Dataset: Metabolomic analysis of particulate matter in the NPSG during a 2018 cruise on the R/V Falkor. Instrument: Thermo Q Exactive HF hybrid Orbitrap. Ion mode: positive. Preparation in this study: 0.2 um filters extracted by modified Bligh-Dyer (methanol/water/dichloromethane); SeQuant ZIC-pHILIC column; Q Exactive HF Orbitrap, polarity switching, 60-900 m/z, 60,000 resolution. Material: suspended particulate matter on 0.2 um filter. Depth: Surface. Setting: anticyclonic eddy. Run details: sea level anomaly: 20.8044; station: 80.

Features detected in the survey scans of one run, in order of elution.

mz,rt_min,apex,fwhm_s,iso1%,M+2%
83.086,6.41,5.2e4,13,-,-
201.025,6.43,1.5e5,16,-,-
188.038,6.43,6.2e4,11,-,-
241.004,6.43,4.9e4,7,-,-
152.129,6.43,4.6e4,8,-,-
244.093,6.46,1.7e5,17,-,-
108.081,6.46,5.9e4,107,-,-
182.068,6.47,1.1e5,17,-,-
64.017,6.47,4.9e4,8,-,-
159.065,6.49,5.9e4,23,-,-
126.092,6.49,4.8e4,16,-,-
184.097,6.50,6.7e4,99,-,-
251.985,6.50,6.5e4,27,-,-
221.154,6.50,6.2e4,5,-,-
87.056,6.50,6.2e4,25,-,-
122.105,6.50,5.9e4,9,-,-
177.058,6.52,9.3e4,18,-,-
225.208,6.52,9.3e4,254,-,-
222.149,6.52,5.9e4,18,-,-
402.249,6.52,5.8e4,8,-,-
232.191,6.52,5.8e4,5,-,-
101.080,6.53,6.0e4,26,-,-
262.129,6.53,5.1e4,4,-,-
198.113,6.55,1.0e5,33,-,-
136.076,6.55,6.2e4,35,-,-
336.166,6.55,5.7e4,26,-,-
128.107,6.55,4.5e4,6,-,-
214.108,6.56,7.5e4,101,-,-
265.143,6.56,5.2e4,5,-,-
147.092,6.56,4.4e4,11,-,-
137.133,6.58,5.6e4,37,-,-
466.266,6.58,5.2e4,11,-,-
165.062,6.58,4.9e4,9,-,-
345.191,6.59,5.6e4,10,-,-
288.144,6.59,5.3e4,15,-,-
274.202,6.59,4.9e4,18,-,-
142.086,6.61,5.1e4,15,-,-
286.148,6.62,1.0e5,20,-,-
171.121,6.62,8.1e4,17,-,-
110.105,6.62,5.4e4,6,-,-
107.050,6.62,4.6e4,8,-,-
221.085,6.64,1.2e5,16,-,-
216.123,6.64,7.9e4,151,-,-
106.066,6.64,7.0e4,183,-,-
110.035,6.64,6.6e4,13,-,-
452.250,6.64,5.5e4,8,-,-
216.107,6.65,1.7e5,15,-,-
156.052,6.65,1.0e5,16,-,-
190.013,6.65,7.9e4,12,-,-
173.117,6.65,6.8e4,125,-,-
113.071,6.65,6.1e4,48,-,-
153.041,6.65,5.9e4,11,-,-
157.123,6.65,4.8e4,10,-,-
135.030,6.67,1.8e5,16,-,-
70.066,6.67,5.6e4,30,-,-
328.086,6.69,1.4e5,13,-,-
325.088,6.69,1.4e5,14,-,-
138.028,6.69,1.0e5,20,-,-
259.077,6.69,5.7e4,6,-,-
169.069,6.72,6.9e4,27,-,-
124.038,6.72,5.1e4,12,-,-
64.017,6.72,4.8e4,12,-,-
256.079,6.73,9.1e4,17,-,-
88.040,6.73,7.5e4,42,-,-
273.170,6.73,6.9e4,63,-,-
272.186,6.73,5.9e4,56,-,-
165.071,6.76,1.6e5,130,-,-
330.191,6.76,6.2e4,15,-,-
259.154,6.76,6.0e4,25,-,-
144.102,6.76,4.8e4,7,-,-
173.081,6.78,8.8e4,135,-,-
223.097,6.78,7.6e4,80,-,-
232.191,6.78,6.8e4,16,-,-
257.102,6.78,6.5e4,68,-,-
325.164,6.78,6.0e4,5,-,-
197.081,6.78,5.5e4,11,-,-
336.326,6.78,5.4e4,10,-,-
87.056,6.78,5.3e4,12,-,-
300.181,6.79,5.7e4,11,-,-
222.149,6.79,5.5e4,5,-,-
341.158,6.82,5.3e4,6,-,-
274.129,6.84,5.9e4,59,-,-
121.966,6.84,5.3e4,16,-,-
411.990,6.85,7.8e4,53,-,-
360.238,6.85,6.4e4,43,-,-
406.208,6.85,6.4e4,9,-,-
267.122,6.85,5.6e4,26,-,-
140.079,6.85,5.0e4,10,-,-
206.139,6.87,1.3e5,19,-,-
172.116,6.87,8.7e4,149,-,-
85.029,6.87,7.9e4,59,-,-
340.197,6.87,6.9e4,28,-,-
122.105,6.87,6.1e4,11,-,-
313.144,6.87,5.0e4,8,-,-
283.116,6.87,5.0e4,5,-,-
168.102,6.88,1.6e5,45,-,-
143.067,6.88,5.9e4,34,-,-
103.087,6.88,5.7e4,37,-,-
281.138,6.88,5.0e4,14,-,-
142.086,6.88,4.9e4,8,-,-
